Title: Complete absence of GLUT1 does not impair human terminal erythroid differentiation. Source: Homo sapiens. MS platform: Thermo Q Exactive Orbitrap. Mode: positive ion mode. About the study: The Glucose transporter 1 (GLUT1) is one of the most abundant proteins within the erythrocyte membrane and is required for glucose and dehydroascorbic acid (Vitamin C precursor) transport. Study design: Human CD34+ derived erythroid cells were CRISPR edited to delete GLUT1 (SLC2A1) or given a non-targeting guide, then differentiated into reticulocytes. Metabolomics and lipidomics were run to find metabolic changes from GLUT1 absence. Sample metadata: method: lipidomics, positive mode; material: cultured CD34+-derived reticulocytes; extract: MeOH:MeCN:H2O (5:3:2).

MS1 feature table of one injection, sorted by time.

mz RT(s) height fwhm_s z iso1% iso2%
690.3981 114 2.5e4 8 - - -
465.3328 114 1.9e4 12 - - -
239.1278 114 1.9e4 12 - - -
255.1590 114 1.9e4 10 - - -
420.3317 116 1.3e5 8 - - -
494.3602 116 1.0e5 5 - - -
634.4065 116 9.1e4 10 1 38 -
461.3585 116 6.2e4 8 - - -
536.3711 116 5.7e4 8 - - -
171.1378 116 5.3e4 10 - - -
794.5541 116 4.8e4 8 - - -
730.4654 116 4.5e4 5 - - -
984.2321 116 2.5e4 16 - - -
297.2786 116 2.4e4 21 - - -
399.3255 117 1.1e5 5 - - -
634.4445 117 6.4e4 8 - - -
736.4754 117 4.9e4 5 - - -
778.5573 118 1.1e5 5 - - -
417.3355 118 7.7e4 9 - - -
820.5664 118 4.3e4 20 - - -
980.2771 118 3.2e4 130 - - -
542.2609 118 3.0e4 6 - - -
312.3620 120 6.6e4 6 - - -
277.2158 120 4.2e4 5 - - -
1178.2084 120 3.6e4 99 - - -
704.2109 120 3.0e4 23 - - -
143.0551 120 2.9e4 94 - - -
211.1439 120 2.9e4 86 - - -
517.3486 120 2.7e4 5 - - -
850.5790 121 1.3e5 8 1 59 -
848.5629 121 9.2e4 10 1 51 -
439.3413 121 7.8e4 8 - - -
590.3816 121 7.5e4 6 1 51 -
353.3408 121 7.0e4 8 - - -
672.4202 121 6.6e4 9 - - -
295.2264 121 5.0e4 10 - - -
194.1175 121 4.7e4 125 - - -
804.5373 121 4.2e4 21 - - -
493.3627 121 3.5e4 13 - - -
173.1284 121 3.2e4 130 - - -
982.2773 121 3.2e4 91 - - -
200.0957 121 3.1e4 87 - - -
218.0699 121 2.7e4 97 - - -
185.1172 121 2.5e4 26 - - -
192.1096 121 2.4e4 12 - - -
221.1233 121 2.3e4 35 - - -
158.1540 121 2.3e4 29 - - -
830.5513 122 1.5e5 8 1 61 -
673.4509 122 1.4e5 5 - - -
408.3681 122 1.3e5 8 - - -
219.1743 122 1.1e5 6 - - -
391.3411 122 7.2e4 5 - - -
501.3321 122 6.5e4 6 2 56 -
876.5219 122 4.5e4 6 - - -
648.4229 122 3.8e4 9 - - -
155.1065 122 2.5e4 130 - - -
319.2993 123 6.0e4 5 - - -
846.5481 123 5.5e4 13 - - -
986.2339 123 2.9e4 106 - - -
918.6057 123 2.7e4 13 - - -
153.1022 123 2.2e4 26 - - -
376.3183 125 1.6e5 5 - - -
731.4830 125 1.5e5 4 1 62 -
385.3784 125 9.4e4 5 - - -
233.1489 125 4.2e4 146 - - -
341.1956 125 3.6e4 17 - - -
355.0698 126 1.3e5 8 - - -
313.2734 126 1.2e5 12 - - -
473.2645 126 7.6e4 85 - - -
460.2892 126 3.6e4 7 - - -
495.3463 126 3.4e4 8 - - -
435.2700 126 3.3e4 22 - - -
216.0277 126 3.1e4 90 - - -
822.5843 127 1.3e5 7 1 50 -
349.2372 127 4.6e4 9 - - -
636.4232 129 9.0e4 7 - - -
717.5533 129 7.2e4 7 - - -
580.3973 129 6.3e4 7 - - -
551.3852 130 1.2e5 5 - - -
715.5380 130 1.2e5 9 - - -
858.5121 130 5.9e4 9 - - -
746.5321 130 4.7e4 5 - - -
265.2524 130 3.0e4 13 - - -
457.2900 130 2.7e4 8 - - -
325.3100 130 2.5e4 11 - - -
244.1030 130 2.1e4 14 - - -
592.3972 131 1.3e5 9 1 44 -
892.5899 131 7.9e4 10 1 53 -
445.1200 131 7.8e4 5 - - -
776.5425 131 6.8e4 9 1 51 -
828.5370 131 5.4e4 18 - - -
875.5836 131 4.1e4 16 - - -
539.4783 131 3.7e4 7 - - -
372.3471 131 3.2e4 5 - - -
186.9955 131 1.8e4 9 - - -
706.5011 133 1.0e5 4 - - -
704.4854 133 5.8e4 7 - - -
890.5731 133 2.8e4 8 - - -
914.5783 133 2.5e4 5 - - -
248.0651 133 1.9e4 9 - - -
201.0627 133 1.9e4 8 - - -
876.5947 134 1.4e5 13 1 47 -
786.5270 134 6.4e4 9 - - -
459.2680 134 5.9e4 12 - - -
872.5622 134 5.2e4 12 - - -
844.5652 134 4.7e4 7 - - -
517.3151 134 4.4e4 14 - - -
902.6108 134 4.0e4 13 1 57 -
900.5942 134 3.7e4 10 - - -
888.5584 134 2.8e4 11 - - -
818.5521 134 2.7e4 11 - - -
854.5528 134 2.1e4 8 - - -
239.1640 134 1.7e4 11 - - -
270.2790 135 9.6e4 4 - - -
874.5804 135 9.0e4 14 - - -
578.4169 135 6.5e4 7 - - -
816.5374 135 6.0e4 25 1 37 -
417.3360 135 5.5e4 9 - - -
340.3936 135 5.4e4 8 - - -
385.2342 135 5.4e4 7 - - -
421.3060 135 3.8e4 7 - - -
786.4908 135 3.4e4 13 - - -
982.2776 135 2.2e4 12 - - -
620.4289 136 6.1e4 7 - - -
429.0886 136 5.3e4 5 - - -
209.1534 136 4.5e4 30 - - -
234.0521 136 4.4e4 11 - - -
226.1801 136 4.2e4 7 - - -
904.6258 136 3.5e4 13 - - -
844.5320 138 7.2e4 7 - - -
860.5289 138 6.9e4 12 - - -
314.3414 138 5.4e4 7 - - -
447.0993 138 4.8e4 5 - - -
339.3258 138 2.2e4 9 - - -
192.1096 138 2.1e4 5 - - -
199.1329 138 1.8e4 12 - - -
828.5666 139 8.8e4 4 - - -
774.5257 139 5.6e4 14 1 47 -
770.4952 139 3.8e4 12 - - -
377.2682 139 3.7e4 5 - - -
870.5473 139 2.5e4 9 - - -
255.1952 139 2.4e4 103 - - -
197.1172 139 2.0e4 16 - - -
848.6083 140 6.1e4 7 - - -
298.3466 140 6.0e4 12 - - -
249.1847 140 5.1e4 38 - - -
389.2277 140 4.8e4 41 - - -
447.2698 140 4.6e4 36 - - -
204.1136 140 2.7e4 27 - - -
375.2123 140 2.5e4 5 - - -
905.6292 140 1.9e4 9 - - -
459.2850 142 1.1e5 7 - - -
341.3047 142 1.0e5 12 - - -
483.2715 142 8.4e4 7 - - -
567.3431 142 8.4e4 5 - - -
359.3153 142 7.6e4 5 - - -
507.2852 142 7.3e4 8 - - -
298.3103 142 6.9e4 4 - - -
715.4877 142 6.8e4 5 - - -
263.1596 142 3.2e4 55 - - -
489.2806 142 3.0e4 10 - - -
445.2545 142 2.5e4 5 - - -
397.1410 142 2.2e4 7 - - -
195.1018 142 2.2e4 20 - - -
449.3612 143 1.1e5 5 - - -
856.5697 143 9.7e4 20 1 54 -
459.3043 143 6.2e4 7 - - -
884.5993 143 5.1e4 16 - - -
882.5837 143 3.7e4 16 - - -
401.2645 143 2.4e4 12 - - -
274.2738 143 2.2e4 13 - - -
308.2792 144 7.6e4 5 - - -
730.5360 144 4.9e4 12 - - -
251.1851 144 2.7e4 42 - - -
415.3562 146 1.3e5 5 - - -
772.5115 146 1.0e5 9 1 42 -
1011.6496 146 8.6e4 6 - - -
814.5208 146 5.9e4 16 - - -
748.5471 146 5.5e4 10 - - -
581.5243 146 5.4e4 6 - - -
237.1847 146 3.3e4 113 - - -
283.1748 146 2.8e4 106 - - -
984.2306 146 2.6e4 10 - - -
190.0496 147 1.5e5 4 - - -
786.5261 147 1.3e5 5 - - -
760.5466 147 1.3e5 10 - - -
728.5205 147 1.1e5 8 1 42 -
139.0388 147 1.0e5 4 - - -
365.3202 147 1.0e5 6 - - -
522.4346 147 8.4e4 8 - - -
746.5318 147 7.1e4 8 - - -
311.2942 147 6.3e4 40 - - -
888.6287 147 5.8e4 8 - - -
830.5904 147 5.7e4 12 1 54 -
826.5560 147 5.1e4 14 - - -
261.1801 147 4.9e4 55 - - -
845.5372 147 4.6e4 14 - - -
490.3161 147 3.4e4 16 - - -
868.6036 147 3.2e4 9 - - -
309.2268 147 3.1e4 40 - - -
1116.2406 147 2.9e4 9 - - -
229.1434 147 2.9e4 35 - - -
192.1095 147 2.5e4 12 - - -
982.2763 147 2.3e4 9 - - -
876.6408 148 1.5e5 5 - - -
629.4881 148 1.5e5 4 - - -
301.2369 148 1.5e5 4 - - -
399.3463 148 1.4e5 6 - - -
538.1442 148 1.2e5 5 - - -
886.6146 148 9.5e4 10 1 41 -
800.5411 148 8.8e4 13 1 42 -
416.3730 148 8.1e4 8 - - -
461.3976 148 5.5e4 9 - - -
241.1794 148 5.3e4 6 - - -
171.1014 148 4.2e4 43 - - -
625.5176 148 4.1e4 6 - - -
211.1439 148 3.0e4 40 - - -
527.3184 148 2.7e4 38 - - -
754.5363 149 1.0e5 6 1 49 -
794.5297 149 9.7e4 8 - - -
762.5594 149 3.8e4 5 - - -
799.5297 149 3.0e4 12 - - -
267.1590 149 2.6e4 43 - - -
784.5464 151 7.8e4 25 - - -
854.5525 151 3.4e4 13 - - -
934.6730 152 8.0e4 5 - - -
405.2994 152 6.0e4 5 - - -
182.1902 152 2.6e4 47 - - -
359.2172 152 2.3e4 16 - - -
948.6179 153 1.4e5 4 1 65 -
754.5011 153 1.0e5 5 - - -
837.5456 153 7.7e4 5 - - -
413.3620 153 3.6e4 7 - - -
780.5158 155 7.1e4 17 1 60 -
770.5681 155 4.7e4 9 - - -
810.5619 155 3.9e4 10 - - -
373.2330 155 2.9e4 46 - - -
388.2538 155 2.4e4 12 - - -
265.1797 155 2.3e4 17 - - -
786.5623 156 1.2e5 10 1 48 -
886.5573 156 1.1e5 5 1 57 -
385.2732 156 6.4e4 9 - - -
780.5521 156 5.4e4 9 - - -
828.5340 156 4.9e4 16 - - -
361.2733 157 1.5e5 10 1 23 -
463.3775 157 1.2e5 5 - - -
441.2969 157 1.0e5 8 - - -
785.5506 157 3.9e4 20 - - -
804.5177 157 3.8e4 7 - - -
756.5165 159 1.5e5 7 1 47 -
933.6278 159 1.4e5 5 - - -
974.6547 159 1.2e5 5 - - -
746.5102 159 1.1e5 8 1 50 -
719.5687 159 1.0e5 8 - - -
808.5836 159 9.9e4 10 - - -
724.5247 159 9.3e4 5 - - -
699.5421 159 7.7e4 9 - - -
506.4202 159 6.5e4 10 - - -
850.5950 159 5.5e4 12 - - -
623.5712 159 5.4e4 8 - - -
845.5302 159 4.2e4 7 - - -
275.1640 159 3.9e4 7 - - -
170.1650 159 3.6e4 57 - - -
139.0753 159 2.9e4 39 - - -
299.2577 159 2.2e4 17 - - -
363.2889 160 1.5e5 9 1 27 -
599.5024 160 1.3e5 5 - - -
889.5763 160 1.1e5 13 - - -
782.5311 160 1.0e5 20 1 50 -
827.6611 160 8.9e4 9 - - -
445.3671 160 8.5e4 7 - - -
427.3778 160 6.9e4 9 - - -
829.5390 160 6.7e4 4 - - -
477.2807 160 2.8e4 17 - - -
420.2461 160 2.7e4 12 - - -
630.1922 160 2.4e4 9 - - -
491.3840 161 1.5e5 5 - - -
752.5208 161 1.4e5 5 - - -
367.3761 161 8.7e4 4 - - -
246.1371 161 2.2e4 16 - - -
389.3047 164 1.5e5 9 - - -
219.1742 164 8.5e4 10 - - -
1173.7545 164 7.8e4 5 - - -
537.5352 164 7.3e4 5 - - -
824.5435 165 6.3e4 8 - - -
365.3048 165 2.9e4 7 - - -
776.5202 166 1.4e5 9 - - -
651.5329 166 8.1e4 4 - - -
469.3283 166 5.0e4 5 - - -
184.1807 166 3.4e4 21 - - -
533.3433 166 3.1e4 34 - - -
341.3046 168 1.2e5 5 - - -
1242.8022 168 1.0e5 4 - - -
665.6183 168 7.7e4 6 - - -
906.5972 168 7.3e4 5 - - -
1300.8254 168 4.0e4 13 - - -
147.1572 168 2.9e4 42 - - -
250.2567 168 2.5e4 8 - - -
483.4155 169 1.3e5 8 - - -
425.3619 169 1.2e5 8 - - -
491.2963 169 3.9e4 36 - - -
421.2543 169 3.4e4 48 - - -
803.5375 170 1.1e5 5 - - -
653.5484 170 8.8e4 6 - - -
461.3611 170 7.0e4 9 - - -
429.0880 172 1.5e5 6 - - -
750.5405 172 1.2e5 13 - - -
417.2591 172 5.6e4 56 - - -
688.4907 173 1.3e5 5 1 51 -
355.0691 173 8.3e4 15 - - -
183.1014 173 5.4e4 79 - - -
274.2735 173 5.1e4 13 - - -
489.2804 173 3.7e4 25 - - -
259.1686 174 1.5e5 8 - - -
848.6235 174 1.4e5 5 - - -
916.6516 175 1.0e5 6 - - -
876.5082 175 7.0e4 8 - - -
1116.2409 175 6.6e4 14 1 82 -
159.0413 175 5.8e4 10 - - -
985.2333 175 4.5e4 16 - - -
158.9723 178 1.3e5 43 - - -
196.1425 178 9.2e4 5 - - -
522.5958 179 1.5e5 5 - - -
856.6459 179 1.0e5 5 - - -
157.9745 179 5.6e4 47 - - -
246.1369 179 4.2e4 26 - - -
982.2732 179 3.9e4 10 - - -
217.1111 179 3.8e4 38 - - -
185.0762 180 8.9e4 11 - - -
268.1038 180 5.1e4 189 - - -
630.1913 180 3.5e4 8 - - -
829.6561 182 1.1e5 6 - - -
361.2726 182 9.9e4 4 - - -
806.6029 183 1.0e5 6 - - -
260.1534 183 7.0e4 33 - - -
261.1802 183 5.6e4 17 - - -
526.4306 183 4.0e4 106 - - -
181.0143 184 9.7e4 52 - - -
459.2848 184 5.4e4 15 - - -
200.0957 184 4.8e4 37 - - -
888.6421 185 1.2e5 6 - - -
800.6095 185 9.4e4 6 - - -
273.1671 185 5.6e4 27 - - -
183.0098 185 5.5e4 58 - - -
241.1223 185 3.8e4 20 - - -
507.2854 185 3.5e4 18 - - -
845.6208 187 1.3e5 10 - - -
414.2696 187 5.4e4 44 - - -
218.0700 187 4.6e4 39 - - -
290.2688 187 3.5e4 107 - - -
159.0327 188 8.9e4 41 - - -
184.1807 188 4.0e4 34 - - -
238.0610 188 4.0e4 42 - - -
473.2643 188 4.0e4 13 - - -
260.0564 188 3.9e4 17 - - -
140.9957 188 2.8e4 33 - - -
245.1401 188 2.5e4 14 - - -
874.6669 189 1.3e5 5 - - -
804.5870 189 1.2e5 9 1 58 -
279.1479 189 8.6e4 39 - - -
261.1307 189 7.8e4 22 - - -
218.1064 189 4.5e4 26 - - -
401.3412 189 4.4e4 33 - - -
263.1338 189 3.7e4 20 - - -
161.0658 189 3.6e4 21 - - -
219.1269 189 3.6e4 29 - - -
175.0642 189 3.5e4 30 - - -
155.9953 189 3.3e4 38 - - -
805.5542 189 3.1e4 16 - - -
241.0254 189 3.1e4 9 - - -
237.1375 189 2.6e4 18 - - -
263.0915 191 5.6e4 31 - - -
177.0434 191 4.6e4 27 - - -
201.0628 191 2.9e4 17 - - -
241.0358 191 2.7e4 7 - - -
247.1136 192 4.0e4 25 - - -
244.0605 193 5.2e4 30 - - -
203.0338 193 5.1e4 29 - - -
176.9831 193 3.8e4 43 - - -
182.0221 193 2.7e4 25 - - -
222.0649 193 2.7e4 29 - - -
839.6961 195 1.0e5 7 - - -
484.1555 195 8.0e4 27 - - -
780.5515 195 3.4e4 12 - - -
180.0453 195 2.8e4 35 - - -
158.0489 195 2.4e4 20 - - -
235.1218 195 2.3e4 5 - - -
282.1226 196 1.9e4 13 - - -
878.6984 198 6.9e4 5 - - -
816.6982 198 5.2e4 8 - - -
466.1450 198 4.5e4 25 - - -
221.2223 198 3.6e4 25 - - -
261.0882 198 2.8e4 25 - - -
202.9942 198 2.2e4 7 - - -
984.2326 198 2.2e4 13 - - -
512.4157 198 2.1e4 17 - - -
216.9813 200 3.3e4 35 - - -
526.2029 200 2.6e4 18 - - -
355.0700 201 2.0e4 12 - - -
906.2589 202 1.1e5 7 - - -
